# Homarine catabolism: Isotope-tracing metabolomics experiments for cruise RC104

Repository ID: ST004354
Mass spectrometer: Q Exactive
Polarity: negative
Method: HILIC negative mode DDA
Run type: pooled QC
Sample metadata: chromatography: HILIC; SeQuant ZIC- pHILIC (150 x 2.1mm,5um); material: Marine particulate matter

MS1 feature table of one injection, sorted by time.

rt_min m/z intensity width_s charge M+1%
15.74 133.0508 7.2e4 8 - -
15.74 94.9917 6.9e4 19 - -
15.74 142.0400 1.8e4 37 - -
15.76 117.0908 1.4e4 42 - -
15.79 61.0361 2.9e4 13 - -
15.81 194.9298 6.0e4 6 - -
15.81 118.0034 1.5e4 74 - -
15.81 92.9743 1.3e4 47 - -
15.83 250.9627 1.2e4 12 - -
15.86 194.9693 1.4e4 26 - -
15.86 216.0768 1.4e4 14 - -
15.87 131.0351 9.8e4 6 1 9
15.87 172.9760 5.8e4 50 - -
15.87 184.0620 2.4e4 75 - -
15.87 156.0557 2.3e4 38 - -
15.87 160.9532 1.6e4 35 - -
15.87 61.0254 1.6e4 18 - -
15.87 184.0066 1.5e4 83 - -
15.87 96.0442 1.5e4 13 - -
15.87 162.0775 1.5e4 53 - -
15.89 158.0714 1.4e4 59 - -
15.93 131.0351 8.9e4 5 1 10
15.93 157.0510 7.6e4 36 - -
15.93 61.1150 7.3e4 15 - -
15.96 108.0554 3.2e4 22 - -
15.96 216.0884 2.5e4 20 - -
15.96 211.9117 2.3e4 8 - -
15.96 228.0694 1.9e4 172 - -
15.96 212.1232 1.3e4 25 - -
15.98 194.9298 6.0e4 19 - -
15.98 66.0084 4.5e4 23 - -
15.98 152.9825 1.5e4 18 - -
15.98 149.0539 1.5e4 25 - -
15.98 61.0026 1.4e4 26 - -
15.98 137.0539 1.3e4 14 - -
16.00 61.0168 8.5e4 13 - -
16.00 146.0349 3.8e4 14 - -
16.00 135.0552 3.3e4 18 - -
16.00 212.2366 2.2e4 17 - -
16.00 215.0821 1.9e4 120 - -
16.00 125.8989 1.6e4 14 - -
16.00 284.2674 1.5e4 41 - -
16.00 141.0294 1.5e4 20 - -
16.00 210.0777 1.4e4 49 - -
16.02 131.0351 9.5e4 7 - -
16.02 107.0238 9.1e4 37 - -
16.02 133.0508 9.1e4 37 - -
16.02 108.0191 6.7e4 20 - -
16.02 93.0081 5.9e4 23 - -
16.02 149.0458 5.4e4 19 - -
16.02 65.9972 4.3e4 19 - -
16.02 161.0459 3.6e4 19 - -
16.02 160.0506 3.5e4 29 - -
16.02 138.0297 3.0e4 17 - -
16.02 94.0034 2.6e4 8 - -
16.02 117.0194 2.5e4 6 - -
16.02 158.0462 2.1e4 70 - -
16.02 196.0622 1.5e4 17 - -
16.02 94.0398 1.3e4 56 - -
16.05 151.0614 2.0e4 25 - -
16.05 137.0457 1.9e4 20 - -
16.05 84.0271 1.8e4 71 - -
16.05 125.0708 1.4e4 28 - -
16.07 208.9492 3.2e4 45 - -
16.07 174.0776 1.6e4 27 - -
16.09 121.0282 2.8e4 25 - -
16.09 61.9980 2.2e4 31 - -
16.11 147.0665 6.4e4 36 - -
16.11 90.0084 5.9e4 20 - -
16.11 202.0727 3.9e4 9 - -
16.11 134.0712 3.5e4 34 - -
16.11 187.0617 3.3e4 25 - -
16.11 201.0773 3.2e4 22 - -
16.11 135.0301 2.7e4 28 - -
16.11 107.0367 2.3e4 19 - -
16.11 178.0614 2.1e4 39 - -
16.11 147.0302 2.1e4 25 - -
16.11 228.0884 1.9e4 55 - -
16.11 200.0934 1.9e4 41 - -
16.11 159.0302 1.7e4 20 - -
16.11 95.0601 1.7e4 73 - -
16.11 122.0711 1.6e4 20 - -
16.11 193.0724 1.5e4 19 - -
16.13 110.0347 9.5e4 50 - -
16.13 159.0666 7.6e4 21 - -
16.13 121.0395 7.5e4 20 - -
16.13 198.0780 3.0e4 20 - -
16.13 225.0887 1.7e4 19 - -
16.13 92.0322 1.7e4 40 - -
16.13 154.0611 1.6e4 16 - -
16.13 200.9530 1.3e4 28 - -
16.15 61.1149 6.2e4 8 - -
16.15 155.9993 4.5e4 97 - -
16.15 211.2786 4.1e4 11 - -
16.15 129.0545 1.3e4 32 - -
16.15 155.0353 1.3e4 33 - -
16.19 264.9104 1.7e4 14 - -
16.22 264.4121 1.5e4 28 - -
16.22 340.9161 1.3e4 67 - -
16.24 166.0534 3.9e4 290 - -
16.24 114.9850 1.6e4 13 - -
16.26 189.0774 4.6e4 12 - -
16.26 76.9867 2.2e4 76 - -
16.26 67.0288 2.1e4 38 - -
16.26 61.0365 1.7e4 11 - -
16.26 193.0724 1.5e4 10 - -
16.26 147.0302 1.5e4 6 - -
16.26 311.8967 1.4e4 25 - -
16.28 175.0616 6.2e4 10 - -
16.28 188.0569 1.4e4 56 - -
16.30 61.1145 4.0e4 10 - -
16.30 166.0613 2.8e4 10 - -
16.30 292.9135 1.3e4 26 - -
16.31 187.0617 3.3e4 11 - -
16.31 107.0367 1.8e4 27 - -
16.34 152.0455 3.7e4 41 - -
16.34 235.1209 1.7e4 79 - -
16.36 75.0074 5.7e4 106 - -
16.36 194.9298 4.9e4 34 - -
16.36 61.0170 3.8e4 14 - -
16.36 138.9364 2.0e4 5 - -
16.36 76.0027 1.8e4 30 - -
16.36 250.9627 1.4e4 48 - -
16.39 212.1326 3.0e4 26 - -
16.41 63.9912 1.3e4 13 - -
16.43 211.2779 4.4e4 8 - -
16.45 61.0167 6.5e4 10 - -
16.45 121.0282 2.6e4 18 - -
16.49 288.9578 1.7e4 47 - -
16.51 249.9659 1.5e4 32 - -
16.53 61.1145 3.8e4 17 - -
16.53 237.1239 1.6e4 39 - -
16.55 61.0361 4.1e4 15 - -
16.55 165.0184 2.6e4 27 - -
16.58 208.9492 3.0e4 17 - -
16.58 255.9226 1.4e4 22 - -
16.58 159.0302 1.3e4 17 - -
16.60 61.9980 2.7e4 42 - -
16.60 61.1154 1.8e4 18 - -
16.60 268.8986 1.5e4 21 - -
16.60 319.3865 1.3e4 25 - -
16.64 61.0168 7.7e4 4 - -
16.64 200.9530 1.3e4 6 - -
16.65 131.0351 8.8e4 8 - -
16.65 211.2788 4.4e4 22 - -
16.65 212.0169 3.5e4 48 - -
16.65 185.0824 1.7e4 49 - -
16.65 192.9755 1.2e4 65 - -
16.67 61.1150 8.6e4 23 - -
16.67 212.8743 4.8e4 24 - -
16.67 210.9074 1.6e4 23 - -
16.67 212.1228 1.6e4 30 - -
16.67 194.9692 1.5e4 27 - -
16.67 157.9968 1.4e4 44 - -
16.69 131.0814 1.6e4 23 - -
16.69 61.0256 1.6e4 22 - -
16.72 61.0167 3.8e4 11 - -
16.72 241.9226 2.0e4 24 - -
16.74 143.9145 5.1e4 33 - -
16.74 74.9967 1.3e4 8 - -
16.76 114.9327 1.6e4 32 - -
16.76 158.9553 1.5e4 69 - -
16.76 125.8988 1.3e4 19 - -
16.79 61.1150 8.2e4 8 - -
16.79 117.9274 2.9e4 19 - -
16.79 93.0164 2.0e4 45 - -
16.79 174.0776 1.6e4 46 - -
16.79 160.9532 1.4e4 20 - -
16.80 212.1307 3.6e4 28 - -
16.80 61.9980 2.6e4 11 - -
16.80 228.0883 1.7e4 13 - -
16.80 156.0557 1.6e4 31 - -
16.82 61.0167 4.6e4 10 - -
16.82 209.0087 3.4e4 24 - -
16.82 144.9743 2.6e4 70 - -
16.82 244.9249 1.5e4 9 - -
16.82 61.0062 1.3e4 21 - -
16.84 99.9245 3.9e4 70 - -
16.84 194.9051 1.5e4 73 - -
16.87 212.0547 8.4e4 20 - -
16.87 121.0282 2.8e4 6 - -
16.87 157.0108 2.0e4 20 - -
16.87 316.9011 1.7e4 172 - -
16.87 251.9204 1.6e4 19 - -
16.87 290.9220 1.5e4 31 - -
16.87 264.4119 1.4e4 11 - -
16.88 61.0358 3.1e4 23 - -
16.88 212.2381 1.8e4 14 - -
16.88 92.9660 1.5e4 89 - -
16.90 264.9103 2.1e4 41 - -
16.90 141.0294 1.7e4 8 - -
16.90 118.0034 1.7e4 36 - -
16.97 75.0073 5.6e4 9 - -
17.00 131.0351 9.7e4 25 - -
17.00 84.0190 2.7e4 9 - -
17.00 134.9847 2.1e4 46 - -
17.00 254.9226 1.3e4 13 - -
17.00 176.0820 1.2e4 12 - -
17.04 261.9129 1.9e4 16 - -
17.04 199.9563 1.5e4 38 - -
17.08 276.9419 1.7e4 33 - -
17.08 225.0887 1.5e4 24 - -
17.08 142.0399 1.5e4 21 - -
17.08 183.0668 1.4e4 7 - -
17.08 204.0884 1.4e4 14 - -
17.10 61.0005 9.9e4 10 - -
17.10 61.0166 6.4e4 16 - -
17.10 211.9117 2.7e4 61 - -
17.10 158.0715 1.3e4 18 - -
17.10 289.9584 1.2e4 6 - -
17.12 256.4231 1.5e4 22 - -
17.14 212.0256 1.9e4 128 - -
17.14 138.9132 1.5e4 21 - -
17.14 61.0095 1.3e4 7 - -
17.17 118.9408 7.7e4 5 - -
17.17 125.8987 1.5e4 34 - -
17.21 61.1150 8.6e4 15 - -
17.21 293.1758 1.5e4 27 - -
17.23 212.0254 1.5e4 19 - -
17.23 207.9484 1.3e4 10 - -
17.23 184.0066 1.3e4 88 - -
17.25 96.9104 1.7e4 66 - -
17.25 61.0268 1.3e4 12 - -
17.27 157.0108 1.4e4 24 - -
17.29 61.0257 1.9e4 25 - -
17.29 200.9530 1.4e4 27 - -
17.31 121.0282 3.5e4 15 - -
17.31 165.0183 1.4e4 17 - -
17.33 149.0458 4.9e4 43 - -
17.33 110.0428 4.0e4 22 - -
17.33 76.9867 3.2e4 6 - -
17.33 183.0668 2.3e4 33 - -
17.33 203.0930 1.6e4 44 - -
17.33 126.0297 1.6e4 23 - -
17.35 212.1320 3.3e4 30 - -
17.35 112.9360 2.6e4 24 - -
17.35 107.0367 1.9e4 39 - -
17.35 128.0341 1.5e4 51 - -
17.35 117.0908 1.4e4 104 - -
17.35 290.9221 1.2e4 15 - -
17.37 61.0167 5.6e4 5 - -
17.39 75.0074 5.8e4 26 - -
17.39 61.0016 4.1e4 9 - -
17.39 118.9408 2.9e4 14 - -
17.39 166.9513 1.9e4 9 - -
17.39 135.0346 1.5e4 39 - -
17.39 61.0042 1.3e4 31 - -
17.41 141.0003 7.3e4 61 - -
17.41 94.0033 3.0e4 22 - -
17.41 121.0282 2.7e4 11 - -
17.41 137.0457 1.9e4 38 - -
17.41 146.0542 1.6e4 25 - -
17.41 284.2674 1.3e4 53 - -
17.41 199.9377 1.3e4 11 - -
17.43 249.9658 1.7e4 50 - -
17.43 176.0569 1.3e4 10 - -
17.46 115.0500 1.8e4 5 - -
17.46 221.1540 1.4e4 16 - -
17.48 214.9331 2.8e4 37 - -
17.48 162.0775 2.3e4 16 - -
17.48 160.0619 2.1e4 16 - -
17.48 220.9440 1.9e4 37 - -
17.48 193.0724 1.9e4 39 - -
17.48 115.0136 1.8e4 33 - -
17.48 125.0708 1.6e4 9 - -
17.48 129.0294 1.5e4 24 - -
17.48 117.0445 1.4e4 25 - -
17.48 225.0886 1.3e4 10 - -
17.50 66.0084 6.2e4 10 - -
17.50 90.0084 4.7e4 36 - -
17.50 208.9491 3.0e4 13 - -
17.50 191.0932 1.5e4 32 - -
17.50 176.0821 1.2e4 10 - -
17.52 98.9655 9.7e4 27 - -
17.52 61.1150 9.4e4 17 - -
17.52 125.8990 1.7e4 25 - -
17.52 237.1240 1.6e4 20 - -
17.54 207.9524 3.6e4 25 - -
17.56 208.9491 3.6e4 5 - -
17.56 185.0825 2.3e4 16 - -
17.56 142.0399 1.7e4 19 - -
17.56 122.0711 1.6e4 16 - -
17.56 114.9851 1.6e4 23 - -
17.56 132.0191 1.5e4 33 - -
17.58 61.0168 8.3e4 11 - -
17.58 75.0074 6.3e4 40 - -
17.58 61.0361 3.3e4 28 - -
17.58 78.9577 1.9e4 33 - -
17.58 61.0201 1.3e4 20 - -
17.60 61.9980 3.0e4 41 - -
17.60 212.2367 2.8e4 10 - -
17.60 157.0108 1.7e4 22 - -
17.62 264.9104 1.7e4 12 - -
17.62 274.9089 1.7e4 21 - -
17.62 244.9252 1.3e4 5 - -
17.65 136.9484 2.0e4 40 - -
17.68 61.1150 7.1e4 9 - -
17.68 211.2785 3.9e4 8 - -
17.68 318.8860 2.5e4 15 - -
17.68 192.9755 1.8e4 89 - -
17.71 207.9484 1.3e4 16 - -
17.73 134.9595 2.8e4 70 - -
17.73 157.9968 1.3e4 25 - -
17.75 118.9408 1.2e4 9 - -
17.77 92.9660 1.9e4 26 - -
17.77 94.0397 1.6e4 44 - -
17.77 293.1759 1.3e4 37 - -
17.79 212.0172 3.3e4 40 - -
17.79 261.9128 2.2e4 18 - -
17.79 296.8974 1.5e4 33 - -
17.79 141.0294 1.4e4 37 - -
17.81 92.0322 1.9e4 90 - -
17.81 61.0026 1.6e4 40 - -
17.84 340.9162 1.9e4 25 - -
17.86 142.9620 2.4e4 8 - -
17.89 211.2790 4.0e4 14 - -
17.89 311.3979 1.8e4 30 - -
17.90 208.9490 2.7e4 9 - -
17.90 230.9542 1.7e4 68 - -
17.90 256.4231 1.3e4 24 - -
17.90 274.9216 1.3e4 25 - -
17.90 200.0571 1.2e4 10 - -
17.93 121.0282 2.6e4 32 - -
17.94 61.0166 5.0e4 9 - -
17.94 133.0589 2.4e4 13 - -
17.94 61.0365 1.9e4 17 - -
17.96 61.1150 7.6e4 12 - -
17.96 257.9471 1.9e4 24 - -
17.96 252.9207 1.7e4 9 - -
17.99 264.4121 2.2e4 34 - -
17.99 264.9104 2.2e4 21 - -
17.99 255.9227 2.0e4 36 - -
17.99 264.9428 1.8e4 10 - -
17.99 254.9125 1.7e4 17 - -
17.99 301.9244 1.5e4 48 - -
18.01 212.1311 3.4e4 34 - -
18.01 73.0282 2.6e4 26 - -
18.05 61.0168 5.7e4 17 - -
18.05 156.9384 2.3e4 13 - -
18.05 233.9339 1.4e4 19 - -
18.05 206.1624 1.3e4 15 - -
18.07 276.9420 1.5e4 8 - -
18.07 211.7863 1.4e4 18 - -
18.09 211.2789 4.7e4 16 - -
18.09 178.0613 1.8e4 18 - -
18.09 131.0432 1.5e4 13 - -
18.09 61.0255 1.5e4 39 - -
18.09 348.8806 1.5e4 13 - -
18.09 212.0248 1.4e4 17 - -
18.09 249.9658 1.4e4 63 - -
18.09 195.9467 1.4e4 19 - -
18.12 310.8976 1.2e4 16 - -
18.14 191.0932 1.9e4 22 - -
18.14 356.8939 1.6e4 20 - -
18.16 164.9384 1.9e4 203 - -
18.18 121.0282 3.1e4 13 - -
18.18 188.0569 1.8e4 30 - -
18.18 135.0189 1.6e4 13 - -
18.18 212.1231 1.6e4 76 - -
18.23 251.4225 1.8e4 21 - -
18.23 311.8963 1.4e4 18 - -
18.23 157.0106 1.3e4 9 - -
18.25 109.0758 2.6e4 6 - -
18.25 107.0367 2.4e4 26 - -
18.25 225.0887 1.8e4 22 - -
18.25 205.0726 1.8e4 47 - -
18.25 183.0668 1.6e4 26 - -
18.25 210.0777 1.5e4 24 - -
18.25 141.0658 1.3e4 11 - -
18.25 251.9207 1.2e4 18 - -
18.27 228.0884 1.6e4 19 - -
18.29 61.0165 6.1e4 6 - -
18.29 208.9492 3.4e4 39 - -
18.29 221.4444 2.0e4 13 - -
18.29 215.0821 1.9e4 70 - -
18.29 105.9347 1.8e4 18 - -
18.29 243.9317 1.5e4 8 - -
18.29 200.9530 1.5e4 22 - -
18.29 179.9412 1.4e4 34 - -
18.34 164.0649 1.3e4 25 - -
18.35 75.0074 5.2e4 16 - -
18.35 198.0779 3.3e4 22 - -
18.35 84.0271 2.4e4 24 - -
18.35 67.0288 2.0e4 39 - -
18.35 137.0538 1.6e4 43 - -
18.35 174.0776 1.6e4 45 - -
18.35 200.0570 1.5e4 15 - -
18.35 176.0457 1.3e4 14 - -
18.35 290.9222 1.2e4 20 - -
18.35 271.9005 1.2e4 19 - -
18.38 66.0085 5.9e4 13 - -
18.38 186.0777 5.3e4 11 - -
18.38 90.0084 4.5e4 15 - -
18.38 172.0619 3.4e4 25 - -
18.38 166.0612 3.4e4 13 - -
18.38 84.0190 3.3e4 9 - -
18.38 200.0934 2.1e4 64 - -
18.38 135.0189 2.1e4 14 - -
18.38 85.0394 1.9e4 40 - -
18.38 147.0301 1.8e4 24 - -
